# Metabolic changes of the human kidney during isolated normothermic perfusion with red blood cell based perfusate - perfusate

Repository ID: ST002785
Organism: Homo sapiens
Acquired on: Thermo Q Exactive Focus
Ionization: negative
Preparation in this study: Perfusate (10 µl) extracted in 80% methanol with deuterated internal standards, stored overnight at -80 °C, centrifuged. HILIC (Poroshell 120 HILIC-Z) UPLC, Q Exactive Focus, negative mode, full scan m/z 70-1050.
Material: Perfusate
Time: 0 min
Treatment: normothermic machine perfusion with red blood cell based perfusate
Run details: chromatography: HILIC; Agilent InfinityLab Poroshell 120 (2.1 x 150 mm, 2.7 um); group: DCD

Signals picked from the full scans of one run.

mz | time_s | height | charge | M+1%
197.013 | 774 | 5.5e4 | - | -
74.033 | 774 | 4.0e4 | - | -
156.894 | 774 | 3.9e4 | - | -
159.030 | 774 | 3.6e4 | - | -
187.072 | 774 | 3.4e4 | - | -
167.057 | 775 | 1.2e5 | - | -
124.040 | 775 | 6.2e4 | - | -
82.003 | 775 | 6.1e4 | - | -
371.062 | 775 | 3.5e4 | - | -
142.975 | 775 | 3.5e4 | - | -
162.978 | 775 | 2.9e4 | - | -
235.953 | 775 | 6.3e4 | - | -
205.071 | 775 | 5.7e4 | - | -
119.070 | 775 | 4.7e4 | - | -
128.951 | 775 | 3.0e4 | - | -
161.045 | 775 | 2.4e5 | - | -
247.990 | 775 | 1.6e5 | - | -
308.060 | 775 | 1.3e5 | - | -
103.003 | 775 | 8.0e4 | - | -
444.076 | 775 | 4.4e4 | - | -
234.379 | 775 | 3.7e4 | - | -
174.040 | 775 | 3.5e4 | - | -
159.939 | 775 | 3.4e4 | - | -
179.056 | 775 | 3.3e4 | - | -
234.894 | 775 | 3.2e4 | - | -
189.077 | 776 | 7.5e4 | - | -
287.396 | 776 | 5.3e4 | - | -
348.000 | 776 | 3.0e4 | - | -
178.979 | 776 | 3.8e4 | - | -
150.002 | 776 | 3.3e4 | - | -
165.951 | 777 | 6.0e4 | - | -
353.010 | 777 | 4.8e4 | - | -
161.108 | 777 | 3.4e4 | - | -
249.986 | 777 | 3.2e4 | - | -
157.050 | 777 | 1.3e5 | - | -
163.024 | 777 | 1.1e5 | - | -
123.021 | 777 | 9.2e4 | - | -
172.901 | 777 | 8.7e4 | - | -
145.050 | 777 | 3.6e4 | - | -
294.993 | 777 | 3.6e4 | - | -
187.097 | 777 | 3.3e4 | - | -
287.081 | 778 | 2.2e5 | - | -
177.040 | 778 | 1.7e5 | - | -
193.023 | 778 | 1.4e5 | - | -
85.029 | 778 | 6.7e4 | - | -
158.046 | 778 | 6.6e4 | - | -
201.123 | 778 | 3.3e4 | - | -
153.991 | 778 | 3.3e4 | - | -
289.075 | 778 | 1.8e5 | - | -
205.035 | 778 | 1.3e5 | - | -
190.035 | 778 | 6.5e4 | - | -
214.910 | 778 | 5.1e4 | - | -
343.994 | 778 | 4.0e4 | - | -
149.108 | 778 | 3.3e4 | - | -
270.061 | 778 | 4.6e4 | - | -
172.088 | 778 | 4.1e4 | - | -
659.986 | 779 | 5.5e4 | - | -
605.955 | 779 | 3.8e4 | - | -
307.875 | 779 | 3.7e4 | - | -
140.973 | 779 | 1.4e5 | - | -
149.009 | 779 | 6.0e4 | - | -
293.087 | 779 | 4.2e4 | - | -
290.077 | 779 | 3.4e4 | - | -
236.971 | 780 | 2.9e4 | - | -
88.988 | 780 | 2.0e5 | - | -
343.820 | 780 | 4.1e4 | - | -
292.086 | 781 | 2.1e5 | - | -
169.086 | 781 | 3.1e4 | - | -
94.990 | 781 | 8.2e4 | - | -
119.000 | 781 | 5.1e4 | - | -
308.900 | 781 | 4.3e4 | - | -
233.880 | 781 | 3.2e4 | - | -
121.039 | 781 | 1.3e5 | - | -
122.033 | 781 | 4.6e4 | - | -
125.900 | 781 | 4.5e4 | - | -
123.021 | 782 | 1.2e5 | - | -
175.005 | 782 | 6.2e4 | - | -
84.990 | 782 | 6.0e4 | - | -
76.979 | 782 | 3.8e4 | - | -
201.123 | 782 | 3.3e4 | - | -
256.905 | 782 | 3.1e4 | - | -
149.108 | 782 | 3.4e4 | - | -
140.982 | 782 | 3.0e4 | - | -
141.063 | 783 | 1.3e5 | - | -
197.012 | 783 | 3.4e4 | - | -
103.040 | 783 | 1.1e5 | - | -
146.025 | 783 | 3.5e4 | - | -
79.956 | 783 | 3.2e4 | - | -
140.972 | 784 | 1.4e5 | - | -
193.911 | 784 | 6.5e4 | - | -
119.000 | 784 | 4.7e4 | - | -
125.900 | 784 | 4.5e4 | - | -
399.837 | 784 | 3.1e4 | - | -
80.974 | 784 | 2.6e5 | - | -
174.906 | 784 | 5.8e4 | - | -
156.893 | 784 | 4.8e4 | - | -
111.008 | 784 | 1.8e5 | - | -
209.030 | 784 | 3.8e4 | - | -
115.007 | 785 | 2.5e5 | - | -
194.409 | 785 | 7.5e4 | - | -
